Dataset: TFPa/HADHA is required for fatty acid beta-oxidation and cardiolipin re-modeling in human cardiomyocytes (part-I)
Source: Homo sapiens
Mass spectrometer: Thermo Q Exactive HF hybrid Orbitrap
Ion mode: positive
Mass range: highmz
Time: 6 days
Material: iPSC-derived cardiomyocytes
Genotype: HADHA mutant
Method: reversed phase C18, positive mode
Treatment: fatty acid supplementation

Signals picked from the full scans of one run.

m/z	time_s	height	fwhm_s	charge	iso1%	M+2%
1347.3292	251	5.1e4	6	-	-	-
1755.0516	252	3.1e5	2	1	111	-
1691.9120	252	3.0e5	2	1	105	62
1713.8906	252	2.5e5	2	1	117	76
1739.0245	252	2.1e5	2	-	-	-
1760.4344	252	1.9e5	3	-	-	-
1538.9399	252	1.8e5	2	1	57	-
1347.2036	252	1.1e5	2	-	-	-
1783.5048	252	9.7e4	3	-	-	-
1541.9376	252	5.0e4	4	-	-	-
1345.2271	252	4.5e4	2	-	-	-
1427.8843	252	2.8e5	2	1	111	67
1539.7994	252	9.4e4	3	-	-	-
1409.7053	252	8.7e4	2	-	-	-
1413.8744	252	3.6e4	5	-	-	-
1658.9226	252	1.2e5	2	1	105	-
1539.2318	252	1.1e5	5	-	-	-
1685.8602	253	2.3e5	2	1	111	-
1539.3765	253	2.1e5	3	-	-	-
1315.7481	253	1.7e5	2	1	103	38
1618.0523	253	1.2e5	2	-	-	-
1346.8277	253	1.1e5	3	-	-	-
1795.7816	253	9.2e4	4	-	-	-
1298.7409	253	8.4e4	1	-	-	-
1597.0717	253	8.4e4	2	-	-	-
1540.0892	253	6.8e4	3	-	-	-
1414.8706	253	5.8e4	3	-	-	-
1620.0628	253	5.1e4	2	-	-	-
1795.0988	253	4.9e4	4	2	133	-
1546.0580	253	2.7e5	2	1	109	58
1570.0500	253	2.5e5	2	1	45	25
1275.4419	253	9.4e4	3	2	77	-
1273.8782	253	8.9e4	1	1	76	-
1347.0793	253	8.1e4	3	-	-	-
1563.0854	253	7.2e4	1	-	-	-
1640.0384	253	7.0e4	1	1	103	-
1538.8069	253	6.5e4	2	-	-	-
1297.7372	253	6.0e4	2	-	-	-
1745.8265	253	5.7e4	1	-	-	-
1529.0539	253	4.8e4	1	-	-	-
1678.9053	253	4.3e4	1	-	-	-
1729.9221	253	4.2e4	3	1	82	-
1650.4419	253	3.5e4	1	-	-	-
1523.0222	253	3.4e4	2	-	-	-
1612.0046	254	3.4e5	2	1	89	74
1669.9625	254	9.7e4	2	1	96	91
1636.0063	254	7.2e4	2	1	88	78
1274.9446	254	5.3e4	3	-	-	-
1605.9899	254	5.1e4	2	1	110	79
1727.9186	254	5.0e4	2	1	105	-
1346.7053	254	4.8e4	7	-	-	-
1626.0080	254	4.3e4	2	1	65	65
1500.0313	254	4.1e4	2	1	64	-
1326.4760	254	3.5e4	3	1	78	-
1244.2310	254	3.1e4	1	1	82	-
1698.0078	255	1.1e5	3	1	94	-
1654.0436	256	1.7e5	3	1	90	-
1676.0250	256	1.5e5	3	1	95	76
1243.7542	256	1.4e5	3	1	68	33
1755.9700	256	4.3e4	2	-	-	-
1815.9273	256	3.6e4	1	-	-	-
1300.7538	256	4.6e4	2	2	109	-
1268.7475	256	4.0e4	4	-	-	-
1796.4448	256	3.4e4	6	-	-	-
1723.0178	256	3.3e4	4	-	-	-
1266.7399	256	2.9e5	3	1	41	-
1722.0090	256	4.3e4	3	-	-	-
1403.7217	256	3.8e4	3	2	102	-
1718.0637	256	3.2e5	2	1	92	53
1343.7546	256	1.2e5	2	2	134	-
1656.0518	256	9.0e4	3	1	105	84
1777.9889	256	8.1e4	2	1	98	68
1332.7613	256	5.2e4	3	2	124	-
1403.2162	256	5.2e4	2	1	75	-
1735.1025	256	4.9e4	2	1	90	-
1341.7462	256	4.9e4	2	1	60	-
1632.0640	256	4.4e4	4	1	101	62
1796.9724	256	4.2e4	3	1	72	87
1835.9416	256	4.2e4	2	1	103	-
1585.0285	256	4.2e4	3	1	121	58
1800.9734	256	3.8e4	3	1	96	82
1741.5079	256	3.7e4	3	1	110	-
1811.9637	256	3.6e4	1	1	107	-
1815.9393	256	3.3e4	2	1	100	100
1829.9528	256	3.3e4	3	-	-	-
1635.0476	257	1.2e5	2	1	101	55
1415.8864	257	9.8e4	2	1	97	50
1841.9668	257	8.4e4	3	1	117	103
1755.9982	257	7.2e4	2	1	90	60
1784.5088	257	7.1e4	2	1	65	47
1762.5295	257	6.8e4	2	1	74	-
1341.2464	257	6.4e4	2	1	47	-
1613.0647	257	5.8e4	3	1	85	61
1739.0209	257	5.5e4	4	-	-	-
1899.9220	257	5.2e4	3	1	87	92
1712.0063	257	4.6e4	3	1	75	-
1690.0260	257	4.4e4	3	1	100	72
1310.2471	257	3.9e4	3	2	82	-
1329.7418	257	3.7e4	3	2	116	-
1349.2251	257	3.6e4	3	1	58	-
1733.9951	257	3.5e4	4	-	-	-
1360.2162	257	3.5e4	3	-	-	-
1850.9340	257	3.4e4	2	1	83	-
1715.0008	257	3.4e4	3	-	-	-
1312.7807	257	3.3e4	2	-	-	-
1848.9596	257	3.2e4	3	-	-	-
1280.2649	257	3.2e4	2	2	148	-
1721.0534	257	4.6e4	1	-	-	-
1716.0419	257	6.6e4	5	-	-	-
1760.0096	257	6.0e4	4	1	83	-
1311.7790	257	4.7e4	2	-	-	-
1309.7459	257	3.6e4	2	-	-	-
1304.9648	257	5.4e4	5	-	-	-
1819.9685	257	4.1e4	3	1	84	105
1840.9627	257	3.7e4	4	-	-	-
1822.9759	257	3.2e4	3	-	-	-
1855.9670	257	3.1e4	3	-	-	-
1738.0145	258	5.7e4	4	-	-	-
1717.0460	258	5.6e4	7	-	-	-
1386.2454	258	3.2e4	3	-	-	-
1305.4666	258	3.2e4	4	-	-	-
1303.9617	258	4.5e4	4	2	135	-
1826.9882	258	3.1e4	3	-	-	-
1357.2680	258	5.9e4	2	-	-	-
1869.9828	258	4.2e4	6	1	64	-
1399.7416	258	3.5e4	1	-	-	-
1925.9390	258	3.1e4	3	1	93	101
1788.0372	259	1.8e5	3	1	96	-
1370.7762	259	4.9e4	3	-	-	-
1356.7653	259	4.0e4	3	-	-	-
1767.0642	259	2.0e5	3	1	57	-
1810.0287	259	1.4e5	3	1	100	-
1702.0371	259	4.9e4	6	-	-	-
1868.9842	259	4.8e4	4	-	-	-
1799.5292	259	3.3e4	3	-	-	-
1803.9931	259	3.3e4	3	-	-	-
1662.0634	259	4.0e4	5	1	61	-
1724.0236	259	4.0e4	8	1	93	96
1683.0559	259	3.7e4	4	1	92	-
1428.7296	259	3.3e4	3	-	-	-
1400.2516	259	3.2e4	3	-	-	-
1398.7445	259	3.5e4	4	2	131	-
1766.0572	259	2.1e5	4	-	-	-
1790.0444	259	1.0e5	4	1	55	-
1369.7747	259	6.9e4	3	2	94	-
1703.0424	259	4.8e4	4	1	93	60
1611.0441	259	4.6e4	3	-	-	-
1769.0611	259	4.4e4	2	-	-	-
1870.9874	259	4.0e4	4	1	91	-
1951.9520	259	3.9e4	2	1	94	105
1371.2667	259	3.9e4	1	-	-	-
1799.0201	259	3.5e4	4	-	-	-
1929.9511	259	3.2e4	2	1	78	76
1681.0610	259	7.6e4	3	1	61	-
1441.2344	259	4.5e4	3	2	130	-
1802.5411	259	4.2e4	2	-	-	-
1889.9686	259	3.6e4	4	1	104	95
1786.5113	259	3.5e4	2	1	114	-
1820.0081	259	3.3e4	2	-	-	-
1764.5268	259	3.1e4	4	-	-	-
1744.0720	260	1.9e5	4	1	61	31
1824.0261	260	8.3e4	3	-	-	-
1893.9957	260	8.3e4	3	1	109	90
1413.2575	260	7.8e4	3	-	-	-
1358.7781	260	7.3e4	3	1	44	-
1411.7563	260	7.1e4	3	2	136	-
1359.2802	260	5.8e4	3	-	-	-
1842.0066	260	5.7e4	3	-	-	-
1373.2884	260	5.3e4	3	-	-	-
1809.5124	260	3.9e4	2	1	75	-
1880.9707	260	3.4e4	3	1	85	87
1862.4952	260	3.3e4	3	1	109	-
1619.0647	260	3.1e4	2	-	-	-
1371.7858	260	8.9e4	3	2	140	-
1379.7683	260	6.6e4	2	-	-	-
1811.5356	260	6.0e4	3	2	186	-
1847.9938	260	4.7e4	3	-	-	-
1418.2321	260	3.6e4	3	-	-	-
1864.9919	260	3.4e4	2	2	152	-
1814.5576	260	1.5e5	2	1	91	24
1382.7764	260	1.5e5	3	2	145	-
1680.0574	260	7.8e4	4	-	-	-
1409.2484	260	4.8e4	2	2	107	-
1888.9722	260	4.6e4	2	-	-	-
1693.0414	260	4.2e4	3	1	84	86
1873.0047	260	3.8e4	2	-	-	-
1840.5036	260	3.7e4	2	2	149	-
1861.9994	260	3.7e4	2	-	-	-
1808.5143	260	3.6e4	4	2	291	-
1805.5349	260	3.6e4	2	-	-	-
1658.0713	260	3.6e4	3	-	-	-
1773.5326	260	3.5e4	3	-	-	-
1765.5249	260	3.3e4	5	-	-	-
1898.9882	260	3.3e4	2	-	-	-
1883.9612	260	3.2e4	4	-	-	-
1904.9480	260	3.1e4	6	-	-	-
1742.0576	261	2.8e5	3	1	99	-
1720.0773	261	1.8e5	2	1	97	57
1787.1171	261	1.5e5	2	1	107	64
1836.5390	261	1.3e5	2	1	68	35
